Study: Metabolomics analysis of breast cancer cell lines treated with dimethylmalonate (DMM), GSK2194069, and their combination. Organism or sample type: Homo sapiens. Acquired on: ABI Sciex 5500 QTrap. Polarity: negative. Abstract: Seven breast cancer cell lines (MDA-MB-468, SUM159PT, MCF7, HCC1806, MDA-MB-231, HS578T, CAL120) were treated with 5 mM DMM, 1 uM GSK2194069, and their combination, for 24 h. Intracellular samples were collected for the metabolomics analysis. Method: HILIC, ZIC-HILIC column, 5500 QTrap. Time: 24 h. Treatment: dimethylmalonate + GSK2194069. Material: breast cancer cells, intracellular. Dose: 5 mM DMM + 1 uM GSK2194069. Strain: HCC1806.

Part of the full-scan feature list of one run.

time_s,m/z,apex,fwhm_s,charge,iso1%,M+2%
396,78.960,1.0e3,11,-,-,-
400,71.014,4.9e4,8,-,-,-
400,87.009,5.6e3,20,-,-,-
404,115.004,1.4e5,5,-,-,-
404,78.960,7.3e2,8,-,-,-
409,73.033,3.0e6,14,-,-,-
409,99.009,3.6e5,14,-,-,-
418,78.960,1.7e3,13,-,-,-
428,120.012,2.1e4,35,-,-,-
430,120.012,1.9e4,18,-,-,-
430,408.011,7.4e2,11,-,-,-
432,74.007,5.6e3,17,-,-,-
433,115.004,1.2e5,4,-,-,-
435,78.960,1.6e3,12,-,-,-
438,115.004,6.6e5,5,-,-,-
441,78.960,2.1e3,7,-,-,-
447,115.004,3.2e6,13,-,-,-
447,71.014,1.2e6,13,-,-,-
447,71.014,2.7e5,13,-,-,-
447,78.960,1.8e3,30,-,-,-
452,78.960,2.3e3,5,-,-,-
452,408.011,5.4e2,6,-,-,-
453,408.011,9.4e2,5,-,-,-
461,88.040,1.3e4,61,-,-,-
475,426.020,3.0e4,12,-,-,-
477,408.011,5.7e4,9,-,-,-
477,78.960,1.7e3,9,-,-,-
483,408.011,2.6e4,6,-,-,-
490,78.960,1.5e3,5,-,-,-
493,78.960,2.3e3,16,-,-,-
493,408.011,1.9e3,7,-,-,-
495,78.960,1.9e3,4,-,-,-
503,78.960,1.2e3,5,-,-,-
526,111.009,5.5e6,28,-,-,-
531,78.960,1.3e3,5,-,-,-
531,78.960,9.7e2,9,-,-,-
547,173.009,5.4e5,42,-,-,-
547,408.011,2.5e2,5,-,-,-
550,426.020,1.3e2,4,-,-,-
776,131.083,1.3e6,19,-,-,-
776,156.078,7.7e4,19,-,-,-
931,173.009,7.4e3,24,-,-,-
